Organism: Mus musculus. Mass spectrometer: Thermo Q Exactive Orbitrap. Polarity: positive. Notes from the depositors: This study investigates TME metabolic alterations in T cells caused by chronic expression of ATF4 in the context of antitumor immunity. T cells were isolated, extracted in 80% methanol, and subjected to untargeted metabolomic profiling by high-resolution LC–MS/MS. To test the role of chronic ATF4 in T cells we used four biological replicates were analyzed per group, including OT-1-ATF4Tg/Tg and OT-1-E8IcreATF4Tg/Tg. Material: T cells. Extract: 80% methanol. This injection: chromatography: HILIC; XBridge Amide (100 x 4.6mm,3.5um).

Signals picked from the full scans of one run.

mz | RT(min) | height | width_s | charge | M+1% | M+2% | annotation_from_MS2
365.157 | 4.08 | 8.7e5 | 23 | - | - | - |
64.016 | 4.10 | 1.1e6 | 82 | - | - | - |
300.201 | 4.10 | 1.0e6 | 31 | - | - | - |
173.128 | 4.16 | 2.6e6 | 55 | - | - | - |
132.102 | 4.19 | 8.7e7 | 8 | - | - | - |
72.081 | 4.24 | 1.6e6 | 95 | - | - | - |
159.113 | 4.24 | 9.5e5 | 98 | - | - | - |
132.097 | 4.24 | 9.4e5 | 37 | - | - | - |
118.086 | 4.27 | 2.2e7 | 180 | - | - | - | C5H12NO2+
83.060 | 4.27 | 8.3e6 | 7 | - | - | - |
150.058 | 4.27 | 2.3e6 | 60 | - | - | - | Methionine, C5H11NO2S [M+H]+
123.055 | 4.27 | 8.7e5 | 25 | - | - | - | C6H6N2O [M+H]+
83.060 | 4.32 | 8.8e6 | 7 | - | - | - |
133.105 | 4.38 | 6.2e6 | 18 | - | - | - |
147.113 | 4.38 | 3.3e6 | 18 | - | - | - |
122.081 | 4.41 | 1.2e6 | 45 | - | - | - |
393.285 | 4.46 | 3.5e6 | 8 | 1 | 21 | - |
105.042 | 4.46 | 8.6e5 | 45 | - | - | - |
79.990 | 4.49 | 2.3e6 | 60 | - | - | - |
72.081 | 4.49 | 1.4e6 | 27 | - | - | - |
166.086 | 4.55 | 8.2e6 | 37 | - | - | - | C9H11NO2 [M+H]+
150.058 | 4.55 | 2.3e6 | 13 | - | - | - | Methionine, C5H11NO2S [M+H]+
123.055 | 4.55 | 9.3e5 | 17 | - | - | - |
133.105 | 4.66 | 5.5e6 | 22 | - | - | - |
150.058 | 4.66 | 2.2e6 | 10 | - | - | - | Methionine, C5H11NO2S [M+H]+
166.086 | 4.69 | 7.5e6 | 12 | - | - | - | C9H11NO2 [M+H]+
86.096 | 4.74 | 3.1e6 | 27 | - | - | - |
81.045 | 4.77 | 4.2e6 | 27 | - | - | - |
122.081 | 4.77 | 1.2e6 | 18 | - | - | - |
150.058 | 4.83 | 2.3e6 | 7 | - | - | - | Methionine, C5H11NO2S [M+H]+
122.081 | 4.91 | 1.3e6 | 23 | - | - | - |
83.060 | 5.00 | 9.2e6 | 34 | - | - | - |
393.173 | 5.00 | 8.8e6 | 37 | 1 | 19 | 2 |
105.042 | 5.00 | 8.7e5 | 20 | - | - | - |
393.285 | 5.05 | 2.6e6 | 10 | 1 | 21 | - |
79.990 | 5.16 | 2.3e6 | 42 | - | - | - |
205.155 | 5.16 | 1.9e6 | 35 | 1 | 9 | - |
136.940 | 5.16 | 1.3e6 | 80 | - | - | - |
83.060 | 5.19 | 9.3e6 | 7 | - | - | - |
340.393 | 5.22 | 1.2e6 | 10 | 1 | 24 | - |
81.045 | 5.25 | 3.9e6 | 8 | - | - | - |
790.557 | 5.27 | 1.5e6 | 13 | 1 | 44 | 12 |
284.331 | 5.27 | 1.2e6 | 7 | 1 | 21 | - |
150.058 | 5.39 | 2.2e6 | 22 | - | - | - | Methionine, C5H11NO2S [M+H]+
133.105 | 5.41 | 5.4e6 | 32 | - | - | - |
83.060 | 5.44 | 8.6e6 | 20 | - | - | - |
166.086 | 5.44 | 7.9e6 | 42 | - | - | - | C9H11NO2 [M+H]+
147.113 | 5.44 | 2.8e6 | 15 | - | - | - |
81.045 | 5.47 | 4.1e6 | 27 | - | - | - |
86.096 | 5.47 | 3.0e6 | 15 | - | - | - |
136.940 | 5.47 | 1.6e6 | 8 | - | - | - |
130.086 | 5.47 | 1.2e6 | 174 | - | - | - |
105.042 | 5.53 | 9.0e5 | 32 | - | - | - |
119.090 | 5.55 | 9.7e5 | 65 | - | - | - |
83.060 | 5.58 | 8.3e6 | 10 | - | - | - |
120.966 | 5.58 | 1.1e6 | 75 | - | - | - |
79.990 | 5.61 | 2.6e6 | 15 | 1 | 2 | - |
208.154 | 5.61 | 2.1e6 | 37 | 1 | 10 | - |
136.940 | 5.61 | 1.8e6 | 37 | 1 | 3 | - |
212.118 | 5.64 | 1.5e6 | 8 | - | - | - |
146.165 | 5.64 | 1.4e6 | 17 | - | - | - | spermidine, C7H19N3 [M+H]+
86.096 | 5.66 | 3.2e6 | 13 | - | - | - |
130.159 | 5.69 | 1.2e6 | 7 | 1 | 8 | - |
133.105 | 5.75 | 6.4e6 | 67 | - | - | - |
441.332 | 5.86 | 1.0e6 | 7 | 1 | 28 | - |
221.169 | 5.86 | 8.7e5 | 8 | 2 | 29 | - |
79.990 | 5.89 | 2.5e6 | 23 | - | - | - |
72.081 | 5.89 | 1.5e6 | 97 | - | - | - |
64.016 | 5.89 | 1.3e6 | 76 | 1 | 3 | - |
120.966 | 5.89 | 1.1e6 | 30 | 1 | 3 | - |
119.090 | 5.92 | 1.0e6 | 22 | - | - | - |
81.045 | 5.94 | 3.6e6 | 20 | - | - | - |
86.096 | 5.94 | 3.4e6 | 20 | - | - | - |
146.165 | 6.03 | 2.2e6 | 25 | 1 | 7 | - | spermidine, C7H19N3 [M+H]+
90.055 | 6.03 | 1.7e6 | 150 | - | - | - |
132.102 | 6.06 | 9.4e7 | 79 | - | - | - | C6H14NO2+
122.081 | 6.06 | 1.4e6 | 59 | - | - | - |
105.042 | 6.06 | 1.2e6 | 44 | - | - | - |
190.144 | 6.08 | 1.2e6 | 24 | 1 | 11 | - |
378.333 | 6.11 | 9.1e5 | 8 | 1 | 19 | - |
83.060 | 6.20 | 7.4e6 | 22 | - | - | - |
147.113 | 6.20 | 3.2e6 | 55 | - | - | - |
81.045 | 6.20 | 3.2e6 | 8 | - | - | - |
124.087 | 6.20 | 1.8e6 | 69 | 1 | 7 | 1 |
200.164 | 6.20 | 9.6e5 | 52 | 1 | 13 | - |
171.149 | 6.22 | 3.3e7 | 13 | 1 | 10 | - |
166.086 | 6.28 | 9.0e6 | 57 | - | - | - | C9H11NO2 [M+H]+
90.055 | 6.28 | 1.7e6 | 52 | - | - | - |
150.058 | 6.51 | 2.6e6 | 76 | - | - | - | Methionine, C5H11NO2S [M+H]+
173.128 | 6.51 | 1.5e6 | 54 | - | - | - |
300.277 | 6.53 | 7.4e6 | 7 | 2 | 38 | - |
83.060 | 6.53 | 6.8e6 | 12 | - | - | - |
599.548 | 6.53 | 1.2e6 | 7 | 1 | 40 | 7 |
202.180 | 6.56 | 6.4e6 | 13 | 1 | 12 | - |
133.105 | 6.62 | 4.4e6 | 12 | - | - | - |
128.071 | 6.67 | 9.4e5 | 19 | - | - | - |
86.096 | 6.73 | 2.6e6 | 12 | - | - | - |
713.065 | 6.84 | 5.6e6 | 29 | 1 | 8 | 80 |
711.068 | 6.84 | 4.6e6 | 29 | 1 | 10 | - |
709.071 | 6.84 | 2.4e6 | 29 | 1 | 9 | - |
717.059 | 6.84 | 2.4e6 | 29 | 1 | 6 | 42 |
177.043 | 6.84 | 1.4e6 | 29 | - | - | - |
179.040 | 6.90 | 1.4e6 | 29 | - | - | - |
130.050 | 6.93 | 1.4e6 | 20 | 1 | 5 | - |
81.045 | 7.01 | 2.7e6 | 25 | - | - | - |
124.087 | 7.01 | 1.4e6 | 53 | - | - | - |
166.086 | 7.07 | 9.8e6 | 40 | - | - | - | C9H11NO2 [M+H]+
79.990 | 7.07 | 1.7e6 | 10 | - | - | - |
302.196 | 7.10 | 3.0e6 | 15 | 1 | 15 | 2 |
120.066 | 7.10 | 9.4e5 | 223 | - | - | - | C4H10NO3+
90.055 | 7.18 | 1.6e6 | 35 | - | - | - |
128.071 | 7.18 | 9.2e5 | 42 | - | - | - |
166.086 | 7.21 | 1.1e7 | 187 | - | - | - | C9H11NO2 [M+H]+
79.990 | 7.23 | 2.5e6 | 10 | - | - | - |
150.112 | 7.26 | 6.5e6 | 10 | 1 | 6 | - |
220.118 | 7.26 | 9.6e5 | 8 | 1 | 9 | 5 | pantothenic acid, C9H17NO5 [M+H]+
232.154 | 7.35 | 3.7e6 | 18 | 1 | 10 | - |
81.045 | 7.37 | 2.5e6 | 48 | - | - | - |
100.112 | 7.46 | 9.2e5 | 15 | 1 | 7 | - |
79.990 | 7.49 | 3.2e6 | 15 | - | - | - |
136.940 | 7.49 | 1.9e6 | 25 | - | - | - |
64.016 | 7.49 | 1.4e6 | 45 | - | - | - |
120.966 | 7.49 | 1.1e6 | 22 | - | - | - |
146.165 | 7.63 | 6.8e6 | 23 | - | - | - | spermidine, C7H19N3 [M+H]+
139.050 | 7.63 | 8.7e5 | 12 | - | - | - |
90.055 | 7.74 | 1.7e6 | 10 | - | - | - |
146.165 | 7.76 | 7.9e6 | 12 | - | - | - | spermidine, C7H19N3 [M+H]+
156.149 | 7.79 | 1.4e6 | 37 | - | - | - |
259.238 | 7.88 | 1.4e6 | 13 | 2 | 28 | - |
158.154 | 7.90 | 1.2e7 | 10 | 1 | 10 | - |
86.096 | 7.90 | 3.7e6 | 18 | - | - | - |
255.206 | 7.93 | 1.6e6 | 8 | 1 | 16 | - |
81.045 | 7.96 | 2.4e6 | 10 | - | - | - |
218.138 | 7.99 | 8.8e5 | 18 | 1 | 12 | - |
199.180 | 8.01 | 9.7e6 | 8 | 1 | 11 | - |
64.016 | 8.01 | 1.6e6 | 22 | - | - | - |
90.055 | 8.01 | 1.6e6 | 43 | - | - | - |
79.990 | 8.04 | 2.8e6 | 40 | - | - | - |
185.165 | 8.07 | 6.8e7 | 10 | 1 | 11 | - |
83.060 | 8.10 | 7.0e6 | 13 | - | - | - |
302.243 | 8.10 | 2.6e6 | 10 | 1 | 16 | - |
150.058 | 8.12 | 3.2e6 | 205 | - | - | - | Methionine, C5H11NO2S [M+H]+
105.042 | 8.12 | 1.4e6 | 42 | - | - | - |
176.164 | 8.12 | 9.9e5 | 8 | - | - | - |
74.096 | 8.15 | 2.9e6 | 10 | 1 | 4 | - |
118.086 | 8.18 | 3.1e7 | 270 | 1 | 5 | 1 | C5H12NO2+
156.042 | 8.18 | 9.6e5 | 17 | - | - | - |
176.139 | 8.29 | 5.1e6 | 17 | 1 | 7 | - |
162.076 | 8.29 | 1.6e6 | 22 | 1 | 6 | - |
198.209 | 8.29 | 9.1e5 | 8 | 2 | 23 | - |
134.117 | 8.32 | 3.4e6 | 10 | 1 | 5 | - |
215.175 | 8.32 | 9.6e5 | 8 | 1 | 11 | - |
290.243 | 8.37 | 1.0e6 | 10 | 1 | 15 | - |
173.165 | 8.40 | 2.2e7 | 10 | 1 | 9 | - |
86.096 | 8.43 | 3.5e6 | 13 | - | - | - |
105.042 | 8.43 | 1.4e6 | 17 | - | - | - |
258.170 | 8.46 | 1.3e6 | 12 | 1 | 12 | - |
185.165 | 8.51 | 1.3e7 | 10 | 1 | 10 | - |
146.165 | 8.51 | 9.7e6 | 42 | 1 | 7 | - | spermidine, C7H19N3 [M+H]+
128.018 | 8.51 | 1.6e6 | 8 | - | - | - |
188.176 | 8.51 | 1.5e6 | 62 | - | - | - | N1-Acetylspermidine, C9H21N3O [M+H]+
203.223 | 8.51 | 8.9e5 | 48 | 1 | 12 | - | Spermine, C10H26N4 [M+H]+
239.106 | 8.57 | 7.9e6 | 10 | 1 | 8 | 4 |
116.071 | 8.57 | 2.7e6 | 7 | - | - | - |
229.227 | 8.60 | 1.0e6 | 13 | 1 | 13 | - |
204.123 | 8.65 | 5.3e6 | 18 | 1 | 8 | - | C9H18NO4+
79.990 | 8.65 | 2.5e6 | 7 | - | - | - |
88.076 | 8.65 | 1.2e6 | 13 | 1 | 4 | - |
119.090 | 8.65 | 1.1e6 | 23 | - | - | - |
83.060 | 8.68 | 6.1e6 | 12 | - | - | - |
163.978 | 8.68 | 2.7e6 | 25 | 1 | 2 | 5 |
148.004 | 8.68 | 2.4e6 | 25 | 1 | 3 | 4 |
90.055 | 8.68 | 1.6e6 | 8 | - | - | - |
126.022 | 8.71 | 5.4e7 | 22 | 1 | 0 | 4 |
143.048 | 8.71 | 7.0e6 | 22 | 1 | 2 | 5 |
167.048 | 8.71 | 3.9e6 | 22 | 1 | 5 | 4 |
251.036 | 8.71 | 3.0e6 | 18 | 1 | 5 | 7 |
72.081 | 8.71 | 1.5e6 | 199 | - | - | - |
127.025 | 8.71 | 1.2e6 | 20 | - | - | - |
86.096 | 8.76 | 3.7e6 | 20 | - | - | - |
241.085 | 8.76 | 1.1e6 | 12 | 1 | 8 | - |
119.090 | 8.76 | 1.0e6 | 8 | - | - | - |
83.060 | 8.82 | 5.0e6 | 5 | - | - | - |
116.071 | 8.88 | 6.6e7 | 20 | 1 | 0 | - | C5H10NO2+
146.165 | 8.88 | 4.8e6 | 22 | - | - | - | spermidine, C7H19N3 [M+H]+
117.074 | 8.88 | 4.2e6 | 20 | 1 | 2 | - |
70.065 | 8.88 | 1.6e6 | 22 | 1 | 4 | - |
83.060 | 8.90 | 5.8e6 | 7 | - | - | - |
229.154 | 8.96 | 2.2e6 | 20 | 1 | 11 | - |
83.060 | 8.99 | 5.6e6 | 15 | - | - | - |
200.176 | 8.99 | 5.3e6 | 15 | 1 | 10 | - |
79.990 | 9.02 | 2.8e6 | 22 | - | - | - |
106.086 | 9.04 | 4.9e6 | 5 | - | - | - |
86.096 | 9.04 | 3.5e6 | 8 | - | - | - |
90.055 | 9.04 | 1.7e6 | 17 | - | - | - |
119.090 | 9.04 | 9.7e5 | 7 | - | - | - |
104.107 | 9.07 | 4.3e6 | 7 | - | - | - |
146.081 | 9.10 | 9.3e5 | 224 | - | - | - | C6H12NO3+
136.940 | 9.13 | 1.8e6 | 43 | 1 | 2 | 12 |
120.966 | 9.13 | 1.2e6 | 25 | - | - | - |
